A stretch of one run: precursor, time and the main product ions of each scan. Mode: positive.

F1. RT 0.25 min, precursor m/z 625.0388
393.9714[2]
415.9744[1]
455.9878[2]
475.9943[2]
477.9902[4]
540.0059[11]
541.0088[2]
558.0168[4]
622.0290[100]
623.0323[19]

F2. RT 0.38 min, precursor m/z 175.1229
70.0715[100]
71.0585[6]
71.0742[15]
72.0879[5]
112.0914[7]
116.0745[13]
130.1019[41]
158.0990[10]
175.1216[15]

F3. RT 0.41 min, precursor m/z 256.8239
80.9536[100]
82.9505[27]
138.9126[17]
159.0549[13]
164.9335[11]
177.0662[13]
195.1171[18]
196.1194[15]
199.9924[12]
219.0859[23]

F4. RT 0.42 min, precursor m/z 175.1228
70.0717[100]
71.0564[3]
71.0751[5]
72.0878[3]
98.0627[3]
112.0921[3]
116.0753[13]
130.1017[23]
158.0983[5]
175.1232[6]

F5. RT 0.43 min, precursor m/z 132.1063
68.0526[4]
69.0757[10]
70.0713[6]
77.0444[4]
84.0501[25]
84.0853[7]
86.0656[7]
86.1019[100]
87.1042[7]
103.0576[5]

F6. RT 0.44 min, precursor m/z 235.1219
82.0584[9]
83.0655[6]
110.0762[100]
111.0774[5]
154.0774[6]
162.1069[14]
176.0695[5]
207.1285[6]
217.1123[9]
235.1225[59]

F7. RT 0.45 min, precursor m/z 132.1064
69.0757[12]
84.0509[31]
84.0887[4]
86.0645[5]
86.1016[100]
87.1049[7]

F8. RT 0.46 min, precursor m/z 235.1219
70.0717[7]
82.0588[8]
83.0669[6]
110.0757[100]
111.0788[6]
162.1057[12]
166.0653[6]
176.0692[6]
217.1120[8]
235.1221[56]

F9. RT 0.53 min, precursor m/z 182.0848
91.0597[100]
93.0506[8]
95.0549[59]
105.0507[13]
107.0540[12]
110.0756[14]
113.9669[8]
119.0534[59]
123.0486[36]
136.0811[64]

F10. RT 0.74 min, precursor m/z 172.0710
70.0708[8]
79.0613[7]
84.0866[5]
105.0506[9]
106.0701[12]
124.0799[10]
134.0647[100]
135.0674[18]
137.0531[5]
152.0750[28]

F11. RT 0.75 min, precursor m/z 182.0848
91.0595[100]
95.0545[44]
105.0506[9]
107.0530[15]
113.9667[8]
119.0538[54]
120.0571[9]
123.0490[34]
136.0801[74]
147.0478[10]

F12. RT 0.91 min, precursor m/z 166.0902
77.0447[4]
79.0598[5]
91.0594[6]
93.0755[7]
95.0543[5]
103.0591[75]
104.0626[7]
105.0495[12]
120.0852[100]
121.0887[11]

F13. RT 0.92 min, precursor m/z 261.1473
84.0501[12]
84.0877[11]
86.1021[100]
102.0598[8]
110.0395[7]
110.0759[11]
129.1080[6]
130.0533[12]
132.1067[12]
148.0657[15]

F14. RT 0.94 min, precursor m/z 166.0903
77.0447[4]
79.0601[5]
91.0595[8]
93.0753[7]
95.0542[5]
103.0592[72]
104.0628[6]
105.0496[10]
120.0855[100]
121.0888[9]

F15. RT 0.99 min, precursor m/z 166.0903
77.0445[4]
79.0602[5]
91.0595[7]
93.0753[7]
95.0543[4]
103.0592[76]
104.0625[6]
105.0496[11]
120.0854[100]
121.0886[10]

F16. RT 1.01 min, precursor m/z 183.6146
70.0710[4]
81.0503[4]
83.0663[18]
86.1017[7]
91.0596[4]
93.0495[16]
110.0762[100]
111.0797[7]
116.0755[4]
136.0805[3]

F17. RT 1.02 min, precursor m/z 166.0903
77.0446[4]
79.0603[5]
91.0597[8]
93.0751[6]
95.0546[5]
103.0592[77]
104.0629[7]
105.0497[12]
120.0853[100]
121.0888[9]

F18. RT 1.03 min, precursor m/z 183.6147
83.0670[10]
86.1030[10]
91.0586[10]
93.0497[15]
95.0542[5]
97.9743[6]
110.0762[100]
111.0800[7]
119.0548[7]
136.0818[8]

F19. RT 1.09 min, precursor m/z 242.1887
84.0866[39]
85.0448[16]
112.0797[27]
113.0395[29]
113.1116[34]
141.1068[90]
152.1479[42]
170.1081[17]
197.1691[47]
225.1629[100]

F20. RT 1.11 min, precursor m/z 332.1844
84.0501[20]
86.1025[79]
90.0610[17]
102.0591[13]
155.0839[10]
197.1315[8]
201.0911[100]
202.0929[9]
215.1421[34]
243.1357[12]

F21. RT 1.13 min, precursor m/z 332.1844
72.0880[9]
84.0494[21]
86.1020[99]
90.0603[18]
102.0599[18]
155.0866[21]
183.0781[7]
197.1335[11]
201.0906[100]
215.1437[46]

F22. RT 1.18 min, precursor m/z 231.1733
69.0756[12]
70.0703[24]
72.0864[10]
86.1023[100]
87.1049[10]
116.0750[18]
141.1031[5]

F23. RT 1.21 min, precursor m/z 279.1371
70.0725[12]
84.0870[5]
91.0598[21]
116.0746[35]
119.0518[9]
120.0581[6]
120.0834[8]
136.0795[100]
137.0842[8]

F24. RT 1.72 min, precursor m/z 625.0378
393.9723[2]
415.9740[2]
455.9876[2]
475.9944[2]
477.9903[4]
540.0061[10]
541.0089[1]
558.0171[3]
622.0295[100]
623.0323[19]

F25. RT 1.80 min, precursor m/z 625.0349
393.9724[2]
413.9779[1]
415.9738[2]
455.9880[2]
475.9940[2]
477.9899[4]
540.0065[10]
558.0170[4]
622.0294[100]
623.0317[19]

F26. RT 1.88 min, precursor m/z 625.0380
393.9709[2]
413.9782[1]
455.9888[2]
475.9947[2]
477.9904[4]
540.0062[10]
541.0091[2]
558.0164[4]
622.0292[100]
623.0320[18]

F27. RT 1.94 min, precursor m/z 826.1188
188.0733[22]
205.1005[18]
206.1021[3]
622.0284[100]
623.0366[10]
644.0068[3]

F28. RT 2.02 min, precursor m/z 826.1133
146.0666[2]
159.0985[2]
188.0734[32]
189.0782[6]
205.1007[24]
206.1041[3]
622.0300[100]
622.9697[2]
623.0315[17]
644.0153[2]

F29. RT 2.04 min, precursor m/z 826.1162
146.0664[2]
188.0751[27]
189.0749[6]
205.1007[22]
206.1038[2]
540.0110[2]
622.0287[100]
623.0292[12]
624.0448[3]
644.0029[2]

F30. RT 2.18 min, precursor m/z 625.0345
393.9713[2]
413.9774[2]
455.9877[2]
475.9944[2]
477.9903[4]
540.0062[11]
541.0087[2]
558.0177[4]
622.0293[100]
623.0319[19]

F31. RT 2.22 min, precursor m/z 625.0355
393.9725[3]
415.9738[2]
455.9879[2]
475.9936[3]
477.9896[4]
540.0062[11]
541.0104[2]
558.0168[4]
622.0291[100]
623.0317[18]

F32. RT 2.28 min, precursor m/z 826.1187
188.0749[31]
189.0792[4]
205.1003[18]
206.1040[2]
540.0062[2]
621.9124[2]
622.0286[100]
623.0319[16]
624.0371[3]
644.0101[2]

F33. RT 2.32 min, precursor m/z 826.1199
146.0634[1]
188.0744[31]
189.0775[3]
205.1006[14]
206.1034[2]
540.0093[1]
622.0290[100]
623.0327[16]
624.0333[2]

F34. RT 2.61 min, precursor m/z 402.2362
72.0873[21]
86.1025[38]
129.1068[38]
133.0649[100]
143.1227[18]
157.1030[17]
171.1170[58]
215.1071[9]
232.1344[13]
289.1569[9]

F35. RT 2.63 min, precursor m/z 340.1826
70.0716[25]
110.0762[100]
130.0552[15]
147.0809[19]
155.0968[59]
249.1015[25]
266.1275[47]
288.1130[25]
305.1365[25]
323.1482[37]

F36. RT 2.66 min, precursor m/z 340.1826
70.0713[23]
110.0761[100]
130.0543[19]
147.0804[20]
155.0965[49]
249.0998[19]
266.1275[37]
288.1123[31]
305.1384[25]
323.1478[37]

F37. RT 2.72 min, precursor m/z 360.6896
70.0715[14]
84.0858[18]
86.1017[15]
110.0759[100]
116.0751[50]
129.1066[87]
156.0810[15]
176.1222[35]
226.1222[19]
235.1230[13]

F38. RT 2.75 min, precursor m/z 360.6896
70.0714[18]
84.0501[20]
84.0864[23]
86.1014[27]
110.0763[100]
116.0753[27]
129.1061[78]
166.0639[17]
176.1227[18]
226.1198[19]

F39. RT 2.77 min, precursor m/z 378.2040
70.0709[6]
110.0768[5]
116.0756[19]
119.0547[3]
136.0800[100]
137.0829[8]
215.1436[2]
221.1058[4]
235.1473[17]
263.1433[2]

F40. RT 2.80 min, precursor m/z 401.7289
70.0719[69]
84.0871[52]
129.1068[67]
130.0540[45]
136.0800[94]
147.0807[86]
181.1382[41]
233.1311[44]
244.1319[100]
299.2103[61]

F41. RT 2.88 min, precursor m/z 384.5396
70.0717[48]
110.0761[100]
127.0911[37]
155.0916[58]
215.1422[82]
235.1224[25]
259.1387[33]
266.1273[60]
272.1636[23]
363.1796[28]

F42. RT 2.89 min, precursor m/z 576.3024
110.0758[15]
155.0971[17]
217.1227[75]
235.1215[27]
266.1270[37]
314.1733[100]
315.1716[21]
331.1631[13]
363.1797[33]
428.2165[19]

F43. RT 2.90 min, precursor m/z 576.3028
110.0759[16]
155.0965[17]
217.1217[65]
235.1229[25]
266.1274[30]
314.1740[100]
315.1722[16]
363.1792[35]
428.2158[21]
500.2380[14]

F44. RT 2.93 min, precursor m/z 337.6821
70.0713[44]
72.0869[27]
130.0544[49]
136.0798[45]
143.1224[89]
147.0806[79]
227.1059[23]
233.1319[54]
244.1321[100]
261.1252[16]

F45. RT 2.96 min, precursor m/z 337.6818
70.0715[77]
72.0871[38]
130.0540[53]
136.0801[52]
143.1223[100]
147.0805[78]
227.1052[27]
233.1321[55]
244.1326[91]
261.1263[16]

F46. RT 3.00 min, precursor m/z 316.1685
70.0720[22]
112.0914[17]
183.1280[20]
195.0806[8]
200.1541[31]
213.0908[18]
227.1168[12]
255.1118[12]
272.1382[100]
273.1404[11]

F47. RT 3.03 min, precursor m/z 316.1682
70.0715[16]
112.0931[13]
120.0860[11]
129.1063[11]
155.1226[10]
183.1281[18]
200.1547[32]
213.0902[23]
272.1378[100]
273.1373[10]

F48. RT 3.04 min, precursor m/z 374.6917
70.0717[28]
120.0850[14]
129.1060[22]
130.0914[16]
147.1177[37]
167.0854[92]
185.0957[42]
217.1369[30]
233.0992[16]
244.1686[100]

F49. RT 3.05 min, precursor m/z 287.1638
70.0715[58]
112.0918[31]
113.0760[14]
116.0752[51]
127.0913[34]
155.0853[26]
169.1125[45]
186.1387[78]
197.1076[16]
214.1335[100]

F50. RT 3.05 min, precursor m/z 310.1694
70.0709[46]
84.0867[36]
104.0584[30]
120.0850[45]
129.1065[32]
130.0913[37]
147.1172[65]
217.1378[32]
226.1567[13]
244.1689[100]

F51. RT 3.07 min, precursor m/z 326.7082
70.0715[58]
72.0869[24]
86.1023[30]
130.0542[48]
147.0809[76]
169.1373[57]
185.1690[55]
213.1637[27]
227.1067[30]
244.1317[100]

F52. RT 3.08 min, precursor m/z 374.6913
70.0714[22]
129.1065[16]
130.0906[17]
147.1172[43]
167.0857[88]
185.0959[40]
217.1368[36]
233.0992[21]
243.0902[15]
244.1687[100]

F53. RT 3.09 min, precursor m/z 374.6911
70.0715[28]
120.0854[15]
129.1067[19]
130.0910[20]
147.1172[44]
167.0853[90]
185.0960[44]
217.1374[34]
233.0986[17]
244.1688[100]

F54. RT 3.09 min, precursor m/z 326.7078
70.0715[81]
72.0870[33]
86.1022[48]
130.0547[57]
147.0810[92]
169.1377[92]
185.1685[64]
213.1633[42]
227.1059[33]
244.1321[100]

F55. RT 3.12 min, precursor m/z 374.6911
70.0715[31]
120.0859[16]
129.1066[19]
130.0911[20]
147.1172[43]
167.0855[97]
185.0956[45]
217.1369[32]
233.0984[21]
244.1687[100]

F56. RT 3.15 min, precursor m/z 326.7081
70.0715[64]
72.0872[27]
86.1020[45]
130.0544[57]
147.0810[81]
169.1378[74]
185.1688[63]
213.1637[29]
227.1060[28]
244.1324[100]

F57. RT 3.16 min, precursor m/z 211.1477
70.0715[39]
86.1020[27]
98.0652[35]
114.0963[15]
138.1321[45]
153.0712[12]
154.0780[100]
155.1584[21]
183.1536[27]
211.1473[49]

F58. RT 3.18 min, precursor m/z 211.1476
70.0722[74]
72.0513[17]
86.1021[15]
98.0652[44]
114.0960[51]
138.1324[76]
153.0710[24]
154.0774[100]
183.1534[37]
211.1484[97]

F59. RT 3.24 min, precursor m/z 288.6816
70.0716[15]
86.1020[6]
110.0762[100]
111.0793[6]
116.0752[25]
178.1377[45]
206.1319[6]
223.1587[49]
224.1606[7]
251.1535[20]

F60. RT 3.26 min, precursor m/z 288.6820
70.0714[15]
86.1021[7]
110.0760[100]
111.0790[6]
116.0755[23]
138.0705[5]
178.1375[40]
223.1587[45]
224.1615[5]
251.1537[17]

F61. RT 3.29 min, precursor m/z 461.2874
70.0714[24]
110.0769[15]
169.1375[36]
197.1324[23]
223.1565[13]
229.1576[31]
263.1421[100]
264.1457[11]
360.1935[65]
361.1968[15]

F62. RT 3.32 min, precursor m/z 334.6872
70.0716[46]
86.1020[39]
110.0762[35]
141.1067[23]
156.1060[42]
167.0858[45]
184.1111[27]
201.1269[100]
212.1072[34]
229.1577[32]

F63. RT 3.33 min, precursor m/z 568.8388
70.0714[10]
129.1064[8]
133.0654[8]
213.0904[15]
226.1221[30]
230.1167[100]
231.1200[13]
339.2054[19]
468.2462[27]
469.2499[8]

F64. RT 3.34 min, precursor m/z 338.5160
70.0719[28]
84.0868[19]
110.0760[100]
120.0845[17]
129.1068[24]
130.0905[17]
147.1163[21]
217.1376[11]
244.1696[40]
266.1648[11]

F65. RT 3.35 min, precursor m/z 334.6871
70.0719[67]
84.0881[29]
86.1021[30]
110.0762[100]
120.0855[31]
156.1067[36]
167.0846[44]
201.1261[73]
212.1060[43]
244.1663[31]

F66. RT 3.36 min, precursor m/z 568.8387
70.0716[11]
129.1067[8]
133.0652[7]
198.1275[7]
213.0908[15]
226.1219[31]
230.1168[100]
231.1199[11]
339.2051[19]
468.2460[30]

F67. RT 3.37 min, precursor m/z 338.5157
70.0717[23]
84.0862[17]
110.0763[100]
120.0853[18]
129.1069[23]
130.0910[19]
147.1179[26]
184.1123[9]
217.1349[11]
244.1685[37]

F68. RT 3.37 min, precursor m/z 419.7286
70.0717[58]
155.0860[100]
183.1528[52]
213.0895[22]
217.1367[67]
230.1170[83]
245.1314[44]
252.1374[31]
337.2253[40]
399.2046[20]

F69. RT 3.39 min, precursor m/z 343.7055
70.0715[61]
112.0917[31]
127.0909[18]
155.0857[25]
169.1122[50]
186.1385[32]
197.1067[29]
214.1335[100]
217.1371[14]
229.1578[28]

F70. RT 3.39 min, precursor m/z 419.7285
70.0719[44]
155.0858[100]
183.1531[49]
213.0900[31]
217.1364[62]
230.1167[71]
245.1312[37]
252.1368[30]
337.2260[37]
399.2061[20]

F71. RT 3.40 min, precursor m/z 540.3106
86.1016[12]
141.1068[13]
155.1223[22]
183.1159[14]
200.1429[84]
215.1424[100]
216.1451[12]
308.1984[18]
409.2464[17]
537.3054[15]

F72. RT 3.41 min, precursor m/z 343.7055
70.0716[85]
112.0914[43]
127.0911[23]
155.0861[23]
157.1127[20]
169.1121[62]
186.1394[45]
197.1074[36]
214.1334[100]
229.1578[32]

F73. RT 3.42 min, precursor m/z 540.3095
86.1019[16]
155.1216[17]
183.1172[15]
183.1530[13]
200.1429[78]
215.1426[100]
228.1373[13]
308.1992[17]
409.2453[13]
537.3038[14]

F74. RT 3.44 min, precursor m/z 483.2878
70.0720[30]
86.1024[11]
183.1531[27]
211.1479[22]
215.1424[100]
216.1456[15]
308.1971[13]
312.1931[11]
391.2355[12]
426.2724[10]

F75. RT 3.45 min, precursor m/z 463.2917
70.0714[16]
86.1018[31]
110.0753[17]
118.0914[20]
129.1056[48]
198.1275[25]
226.1216[100]
229.1574[16]
339.2046[34]
453.2840[20]

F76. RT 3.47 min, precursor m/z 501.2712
70.0718[42]
127.0915[27]
136.0802[100]
155.0860[38]
169.1374[51]
181.1011[26]
215.1431[81]
226.1215[25]
230.1169[30]
292.1323[37]

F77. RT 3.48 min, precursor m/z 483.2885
70.0709[26]
86.1020[13]
183.1526[37]
211.1475[21]
212.1517[10]
215.1429[100]
216.1464[16]
308.1976[16]
391.2373[14]
409.2510[13]

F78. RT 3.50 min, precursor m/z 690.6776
120.0857[26]
226.1208[25]
269.1096[24]
278.1531[21]
296.1640[21]
323.1747[23]
331.1633[47]
380.1731[26]
428.2162[100]
485.2446[25]

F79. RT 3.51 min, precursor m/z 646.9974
120.0854[40]
226.1221[47]
266.1273[43]
278.1519[27]
331.1636[64]
363.1802[44]
419.7238[51]
428.2172[100]
616.8306[34]
628.2932[28]

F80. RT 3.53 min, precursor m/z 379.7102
70.0718[54]
120.0855[31]
143.1228[34]
171.1163[27]
199.1113[30]
217.1371[100]
227.1054[30]
229.1213[23]
245.1316[48]
268.1691[24]

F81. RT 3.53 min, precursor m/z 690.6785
120.0850[33]
211.1490[39]
226.1223[34]
229.1591[33]
249.1015[42]
323.1744[29]
331.1646[55]
344.1859[31]
362.1838[35]
428.2157[100]

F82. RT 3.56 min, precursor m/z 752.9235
215.1426[100]
217.1372[18]
226.1223[23]
227.1058[22]
340.1642[38]
344.1840[85]
453.2471[33]
588.3034[24]
638.3499[20]
653.3608[29]

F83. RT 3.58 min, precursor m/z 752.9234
215.1424[100]
216.1459[12]
226.1221[20]
229.1585[14]
340.1636[40]
344.1840[27]
425.2526[12]
453.2476[30]
638.3494[22]
653.3616[28]

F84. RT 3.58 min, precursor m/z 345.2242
70.0720[32]
110.0763[100]
116.0756[19]
138.0708[13]
166.0654[20]
178.1377[38]
223.1582[84]
229.1575[17]
234.1263[13]
251.1531[73]

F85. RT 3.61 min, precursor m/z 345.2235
70.0715[27]
110.0762[100]
116.0752[9]
166.0654[11]
178.1380[35]
223.1589[71]
224.1618[10]
229.1582[13]
234.1286[13]
251.1531[60]

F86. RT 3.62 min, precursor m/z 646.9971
120.0854[45]
226.1205[33]
229.1575[76]
266.1263[43]
278.1530[34]
331.1635[54]
363.1805[32]
419.7216[33]
428.2141[100]
616.8293[34]

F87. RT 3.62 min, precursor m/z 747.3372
70.0720[19]
213.1280[33]
215.1407[17]
229.1575[20]
244.1682[89]
245.1700[19]
341.1841[13]
357.1145[29]
360.1938[17]
747.3383[100]

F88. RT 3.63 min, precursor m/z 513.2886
70.0717[18]
120.0853[25]
171.1533[35]
195.1162[16]
217.1372[25]
245.1179[100]
342.1837[41]
427.2723[17]
455.2669[37]
472.2931[16]

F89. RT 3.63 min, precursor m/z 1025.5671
455.2666[10]
583.3251[30]
584.3268[11]
653.4023[9]
781.4614[43]
782.4647[20]
827.4303[100]
828.4335[49]
829.4355[12]
1025.5669[71]

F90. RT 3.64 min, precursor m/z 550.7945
70.0717[19]
136.0804[35]
155.0854[25]
183.1533[22]
217.1372[23]
230.1167[100]
235.1474[23]
245.1310[19]
337.2255[42]
365.2202[23]

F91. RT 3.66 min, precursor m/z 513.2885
70.0716[21]
120.0854[29]
171.1531[35]
195.1164[16]
217.1368[28]
245.1183[100]
342.1835[44]
427.2724[20]
455.2667[36]
472.2934[17]

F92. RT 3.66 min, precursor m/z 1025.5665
342.1834[9]
455.2661[10]
583.3246[33]
584.3271[12]
781.4614[43]
782.4642[20]
827.4299[100]
828.4327[47]
829.4370[12]
1025.5673[69]

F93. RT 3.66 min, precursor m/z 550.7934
70.0716[18]
136.0802[36]
155.0854[26]
183.1532[24]
213.0910[17]
217.1366[20]
230.1168[100]
235.1471[19]
337.2261[37]
365.2209[25]

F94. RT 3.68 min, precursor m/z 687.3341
70.0713[18]
189.0921[11]
212.1066[23]
217.0858[31]
229.1581[100]
230.1620[17]
288.1206[11]
428.2176[13]
440.2520[16]
534.2214[21]

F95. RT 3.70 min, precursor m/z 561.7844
136.0796[100]
217.1369[31]
229.1579[23]
230.1198[12]
235.1468[48]
245.1245[13]
263.1409[43]
360.1943[31]
361.1929[16]
430.7214[17]

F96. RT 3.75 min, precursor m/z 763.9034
147.0800[10]
229.1573[8]
230.1160[13]
235.1458[9]
244.1330[100]
245.1353[16]
263.1420[8]
337.2254[13]
365.2187[13]
656.3304[10]

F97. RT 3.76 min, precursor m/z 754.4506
197.1311[16]
215.1426[33]
227.1050[14]
263.1421[22]
296.1996[27]
344.1843[45]
360.1933[100]
361.1989[25]
588.3055[20]
754.4575[55]

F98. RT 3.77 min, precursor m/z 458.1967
70.0711[39]
86.1027[7]
136.0811[26]
154.0542[11]
183.1558[12]
202.0588[16]
229.1588[100]
230.0520[9]
230.1615[12]
235.1443[9]

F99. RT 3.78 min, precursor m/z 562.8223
171.1531[97]
199.1112[65]
217.1369[38]
227.1057[80]
245.1301[53]
342.1827[78]
344.1843[100]
427.2717[40]
455.2672[96]
472.2924[51]

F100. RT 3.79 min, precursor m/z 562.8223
171.1531[98]
199.1112[74]
217.1369[44]
227.1060[76]
245.1300[67]
342.1836[89]
344.1839[92]
427.2722[42]
455.2672[100]
472.2921[51]

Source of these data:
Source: Staphylococcus aureus
Instrument: maXis
Preparation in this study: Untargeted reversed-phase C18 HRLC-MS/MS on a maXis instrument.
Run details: medium: CA-MHB; method: RP-C18 untargeted HRLC-MS/MS, maXis
Title: UCSD U01 iARM Set01 COM01 CA-MHB Metabolomics Untargeted RP-C18
